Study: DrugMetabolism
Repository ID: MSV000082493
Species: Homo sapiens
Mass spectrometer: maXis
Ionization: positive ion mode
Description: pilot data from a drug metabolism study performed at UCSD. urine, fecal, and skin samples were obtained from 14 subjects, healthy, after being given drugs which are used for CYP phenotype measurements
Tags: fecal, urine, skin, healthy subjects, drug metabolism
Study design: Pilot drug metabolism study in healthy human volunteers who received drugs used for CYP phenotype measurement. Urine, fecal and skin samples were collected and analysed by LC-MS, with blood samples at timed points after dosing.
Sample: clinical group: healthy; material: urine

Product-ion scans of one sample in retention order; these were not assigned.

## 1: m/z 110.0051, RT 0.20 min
82.0097:51 86.9877:79 96.1062:25 96.9849:39 100.0210:29 104.9980:94 110.0072:100

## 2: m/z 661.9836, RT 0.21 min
112.8913:25 114.8886:10 122.9198:9 234.8920:7 248.8648:10 256.8111:8 258.8984:14 264.8464:6 274.8713:6 311.8391:6 316.7705:6 326.8893:7 328.8148:7 336.8487:6 400.8283:7 454.8289:6 622.0356:7 659.9838:100

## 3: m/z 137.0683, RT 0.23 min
106.0244:4 137.0669:100

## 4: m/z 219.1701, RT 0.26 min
75.0400:8 85.0784:4 113.9862:5 143.1203:9 144.0998:100 145.0980:13 160.9193:8 173.0892:5 177.9573:7 180.9066:6 190.0146:5 198.0550:8 199.0174:8 200.1072:4 217.1605:7 219.1675:6

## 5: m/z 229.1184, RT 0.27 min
87.0524:2 114.0625:7 115.0668:5 118.0466:2 131.0165:2 132.0632:19 133.0627:2 138.1004:2 145.9333:3 171.0934:2 181.0495:2 188.9732:3 195.0752:2 211.0714:3 229.1192:100

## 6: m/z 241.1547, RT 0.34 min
86.0198:2 105.0300:2 128.1006:3 153.0031:3 155.0102:3 165.0532:4 166.0755:4 167.9994:3 168.0926:7 175.1135:3 179.0789:5 185.9803:4 193.9375:2 194.0441:2 196.0839:6 206.9641:3 222.0976:5 241.1545:100

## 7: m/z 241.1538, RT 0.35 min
84.0424:5 120.0081:6 165.0549:6 166.0683:5 172.9356:5 178.0198:7 178.0557:7 179.0669:5 190.9374:5 194.9687:4 195.9679:4 196.0802:7 198.9097:6 211.9353:4 225.0078:6 229.9898:10 230.0219:5 241.1554:100

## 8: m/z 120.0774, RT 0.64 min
78.9809:8 108.0418:11 120.0788:100

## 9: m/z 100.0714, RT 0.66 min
80.9667:3 90.9435:3 100.0720:100

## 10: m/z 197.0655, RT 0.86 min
98.9805:28 154.9373:10 169.0734:8 172.0722:6 172.1229:9 172.9506:7 174.9671:8 181.9660:9 189.9621:10 197.0636:100

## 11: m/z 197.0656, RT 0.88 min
98.9841:9 109.0597:4 126.9956:4 142.0507:5 154.9342:8 169.0659:6 173.9962:5 174.9697:6 175.0267:6 190.9570:8 197.0634:100

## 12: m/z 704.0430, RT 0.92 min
84.8856:5 143.0529:5 227.1278:5 259.1022:5 486.6883:4 557.8599:4 566.7541:5 570.7905:4 572.7914:6 586.9216:4 601.9874:4 618.6882:5 644.0110:100 645.0027:22 645.0532:12 655.9844:5

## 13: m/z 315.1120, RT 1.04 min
89.0556:5 105.0322:12 149.0577:100 150.0612:13 172.9536:5 215.0022:7 252.9146:8 256.9942:6 269.0391:5 270.8866:5 272.0636:5 273.8979:6 277.0201:6 279.2289:10 286.8904:6 291.0006:5 292.9114:9 294.9434:6

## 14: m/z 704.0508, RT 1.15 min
84.9061:5 278.8631:4 306.8441:3 405.0059:4 415.9630:3 464.7472:3 542.0075:3 562.0662:7 567.8689:3 570.7866:3 581.2806:3 591.7950:4 644.0117:100 645.0307:10 645.6021:3 646.9686:3 650.5057:4 670.5660:3

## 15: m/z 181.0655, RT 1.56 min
95.0804:15 106.0242:25 118.9420:19 120.9514:13 124.0485:100 125.0376:11 132.9588:20 135.0527:67 135.0831:14 136.0535:35 137.0557:16 139.9619:10 141.9385:16 141.9574:36 145.0982:15 150.9598:23 159.9636:13 163.0549:16

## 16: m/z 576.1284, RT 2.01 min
174.0243:10 180.0659:6 192.0329:8 218.0112:4 236.0247:9 254.0347:23 255.0392:4 309.0956:4 327.1017:11 345.1225:4 353.0752:5 371.0950:5 397.0707:44 398.0704:9 415.0817:100 416.0866:27 417.0946:5 418.0836:3

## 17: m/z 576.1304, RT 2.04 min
105.0296:5 174.0238:5 180.0609:7 192.0308:11 228.0531:4 236.0224:14 254.0292:22 309.0923:4 327.1017:5 345.1177:5 371.0931:8 395.0936:5 397.0714:54 398.0722:10 415.0115:4 415.0833:100 416.0871:25 557.9719:4

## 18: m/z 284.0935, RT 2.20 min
84.9546:30 91.0493:100 123.0535:51 130.0445:53 147.0751:51 149.0093:34 149.1322:49 169.0563:47 207.1047:42 222.1628:57 222.9659:42 224.8758:51 225.0675:94 233.0303:42 261.9031:38 276.0532:38 277.0980:79

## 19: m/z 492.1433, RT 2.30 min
80.9411:8 121.0790:7 182.0656:13 217.0939:7 255.0508:10 283.1083:6 306.9771:7 311.0643:7 316.1153:38 317.1212:6 318.0959:8 377.0595:6 403.1112:8 424.0248:8 429.1169:7 448.9799:7 490.1878:7 492.1475:100

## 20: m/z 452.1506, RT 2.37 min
136.0739:1 149.0785:1 152.0874:9 153.0906:1 165.0959:5 182.0660:1 257.1481:3 269.1511:2 271.1649:2 285.1418:34 286.1448:5 299.1591:3 300.1671:61 301.1710:13 302.1437:3 331.1303:20 332.1388:1 452.1514:100

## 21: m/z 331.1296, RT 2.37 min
120.0777:4 123.0780:4 149.0584:40 151.0432:4 154.0874:9 170.0658:4 185.1675:4 228.1216:5 228.9598:5 256.1218:4 261.0569:4 282.1192:6 285.1591:4 297.1474:4 300.1186:5 300.1700:4 314.0928:4 331.1301:100

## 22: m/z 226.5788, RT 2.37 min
76.0170:7 89.0414:7 104.9988:6 120.0079:14 120.0781:9 122.0241:11 123.0298:14 150.0883:27 151.0890:10 152.0882:13 152.9881:9 155.0358:5 166.0676:100 167.0703:7 168.0976:12 181.0419:11 182.0449:41 183.0467:9

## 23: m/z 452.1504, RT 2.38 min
149.0785:4 152.0896:13 165.0948:4 255.1345:2 257.1471:2 270.1529:2 271.1577:2 285.1438:21 286.1471:4 298.1556:2 299.1597:4 300.1654:59 301.1695:10 302.1739:2 331.0908:2 331.1295:17 332.1313:3 452.1518:100

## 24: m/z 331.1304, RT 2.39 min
121.0822:9 142.9351:8 149.0299:8 149.0575:76 150.0918:9 151.0789:10 171.0869:6 171.1023:6 176.9891:6 180.0412:8 274.0719:9 284.0849:6 285.1514:6 287.0560:7 295.1959:7 299.1591:6 329.1996:6 331.1285:100

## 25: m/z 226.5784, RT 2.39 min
76.0169:17 104.9917:7 120.0777:15 121.0832:14 122.0229:10 123.0284:22 150.0913:37 152.0907:10 152.9913:20 153.9948:7 154.0268:11 166.0689:100 168.1009:12 181.0411:17 182.0428:36 183.0516:6 184.0454:9 196.0589:8

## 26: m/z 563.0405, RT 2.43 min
156.0021:10 213.0581:9 272.0383:6 287.9688:8 292.2052:7 293.0135:100 294.0119:17 294.0411:7 295.0107:19 311.0302:6 316.9931:7 337.1272:14 391.1060:9 424.8572:6 441.0944:7 455.0381:7 484.5526:11 544.9409:8

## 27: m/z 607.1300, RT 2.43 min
142.9403:6 168.0606:7 218.0359:6 271.0368:5 311.0157:8 314.9900:5 337.0475:8 337.1088:100 338.1091:8 339.1206:9 350.8919:6 352.9823:8 422.0091:7 445.2151:8 466.1938:11 549.9628:6 588.7979:7 594.1390:6

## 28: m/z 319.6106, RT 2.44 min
130.0479:26 149.0818:15 152.0898:56 165.1016:17 173.0937:24 199.0664:16 210.0111:48 243.0448:19 255.1255:20 258.0428:14 258.0893:15 269.1537:14 274.1015:16 285.1411:73 286.1474:24 299.1410:14 300.1652:100 301.1742:19

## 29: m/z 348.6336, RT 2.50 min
96.0771:38 122.0310:40 153.0934:38 173.0907:52 197.0517:57 231.1477:53 271.1265:40 285.1426:100 286.1420:92 287.0041:50 299.1682:47 300.1666:68 306.0975:45 309.0488:42 319.1378:62 328.9991:42 332.1639:47 343.0085:43

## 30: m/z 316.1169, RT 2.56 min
105.0271:5 145.0571:6 149.0574:100 150.0555:7 150.0761:6 182.0588:7 183.0672:9 188.0728:5 194.9720:6 213.0002:5 214.9751:10 242.1241:5 271.1384:5 272.9302:5 274.9967:5 306.6716:8 314.1483:5 316.1162:16
